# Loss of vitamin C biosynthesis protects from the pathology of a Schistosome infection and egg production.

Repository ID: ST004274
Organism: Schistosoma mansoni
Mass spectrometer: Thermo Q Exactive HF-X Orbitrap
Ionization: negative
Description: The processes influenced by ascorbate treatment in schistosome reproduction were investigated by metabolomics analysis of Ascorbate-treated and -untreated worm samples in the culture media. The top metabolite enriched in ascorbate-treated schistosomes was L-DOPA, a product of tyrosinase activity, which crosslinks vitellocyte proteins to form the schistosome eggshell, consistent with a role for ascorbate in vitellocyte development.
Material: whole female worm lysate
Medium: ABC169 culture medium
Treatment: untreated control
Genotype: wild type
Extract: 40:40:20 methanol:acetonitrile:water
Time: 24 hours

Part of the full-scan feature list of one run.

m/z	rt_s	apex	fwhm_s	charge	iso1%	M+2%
327.191	67	3.0e6	6	-	-	-
381.374	67	3.0e6	7	-	-	-
291.210	67	2.8e6	10	-	-	-
284.258	67	2.7e6	7	-	-	-
341.270	67	2.5e6	6	-	-	-
284.357	67	2.5e6	9	-	-	-
567.535	67	2.5e6	7	-	-	-
225.025	67	2.5e6	10	-	-	-
332.676	67	2.2e6	11	-	-	-
337.311	67	2.0e6	10	-	-	-
379.252	67	2.0e6	9	-	-	-
311.151	67	2.0e6	11	-	-	-
299.946	67	1.7e6	9	-	-	-
77.829	67	1.6e6	10	-	-	-
295.264	68	3.0e6	6	-	-	-
445.200	68	2.9e6	11	-	-	-
373.045	68	2.7e6	9	-	-	-
313.275	68	2.6e6	7	-	-	-
274.125	68	2.4e6	7	-	-	-
328.183	68	2.3e6	8	-	-	-
301.217	68	2.1e6	10	-	-	-
284.177	68	2.1e6	9	-	-	-
327.254	68	1.9e6	14	-	-	-
374.245	68	1.8e6	6	-	-	-
77.886	68	1.2e6	10	-	-	-
258.240	69	2.6e6	10	-	-	-
317.251	69	2.6e6	11	-	-	-
327.290	69	2.4e6	9	-	-	-
283.290	69	2.3e6	11	-	-	-
641.418	69	2.0e6	8	-	-	-
283.235	69	1.9e6	6	-	-	-
311.259	69	1.9e6	7	-	-	-
300.493	69	1.8e6	12	-	-	-
77.874	69	1.6e6	6	-	-	-
319.228	70	3.0e6	9	-	-	-
267.197	70	2.9e6	11	-	-	-
722.513	70	2.9e6	10	-	-	-
193.087	70	2.1e6	7	-	-	-
300.491	70	2.0e6	12	-	-	-
259.112	70	1.9e6	9	-	-	-
281.212	70	1.7e6	10	-	-	-
329.234	70	1.6e6	10	-	-	-
417.241	70	1.4e6	8	-	-	-
235.134	71	2.9e6	11	-	-	-
283.294	71	2.2e6	9	-	-	-
254.221	71	2.0e6	8	-	-	-
192.116	71	1.7e6	7	-	-	-
223.170	71	1.5e6	8	-	-	-
324.299	71	1.3e6	10	-	-	-
77.851	71	1.1e6	9	-	-	-
253.181	72	3.1e6	8	-	-	-
482.294	72	2.5e6	7	-	-	-
251.129	73	3.1e6	10	-	-	-
283.119	73	2.4e6	14	-	-	-
193.090	73	2.3e6	5	-	-	-
237.150	73	2.1e6	12	-	-	-
283.155	73	2.1e6	12	-	-	-
299.223	73	2.0e6	12	-	-	-
297.207	73	2.0e6	8	-	-	-
766.539	73	1.9e6	10	-	-	-
367.065	73	1.6e6	6	-	-	-
461.182	73	1.3e6	10	-	-	-
209.118	73	1.1e6	7	-	-	-
909.549	74	3.0e6	6	-	-	-
255.124	74	2.9e6	10	-	-	-
166.040	74	2.7e6	7	-	-	-
239.165	74	2.7e6	12	-	-	-
287.223	74	2.5e6	9	-	-	-
397.307	74	2.5e6	7	-	-	-
225.113	74	2.2e6	9	-	-	-
911.564	74	2.1e6	5	-	-	-
265.181	74	1.7e6	14	-	-	-
197.159	74	1.5e6	5	-	-	-
205.105	74	1.2e6	9	-	-	-
181.160	76	3.0e6	7	-	-	-
245.140	76	2.5e6	9	-	-	-
390.240	76	2.4e6	5	-	-	-
369.301	76	2.3e6	14	-	-	-
285.171	76	2.1e6	7	-	-	-
267.160	76	1.5e6	10	-	-	-
299.186	76	1.5e6	6	-	-	-
205.214	76	1.4e6	8	-	-	-
231.160	76	1.0e6	7	-	-	-
271.192	77	3.1e6	9	-	-	-
125.097	77	2.7e6	9	-	-	-
237.113	77	2.5e6	3	-	-	-
259.155	77	2.4e6	6	-	-	-
191.108	77	2.2e6	10	-	-	-
287.187	77	2.1e6	5	-	-	-
271.155	77	2.1e6	8	-	-	-
273.134	77	2.0e6	6	-	-	-
239.093	77	2.0e6	8	-	-	-
97.066	77	1.9e6	14	-	-	-
179.071	77	1.8e6	3	-	-	-
165.092	77	1.6e6	5	-	-	-
205.123	77	1.5e6	8	-	-	-
417.322	77	1.3e6	8	-	-	-
181.087	77	1.2e6	5	-	-	-
317.197	77	1.2e6	7	-	-	-
195.103	77	1.2e6	8	-	-	-
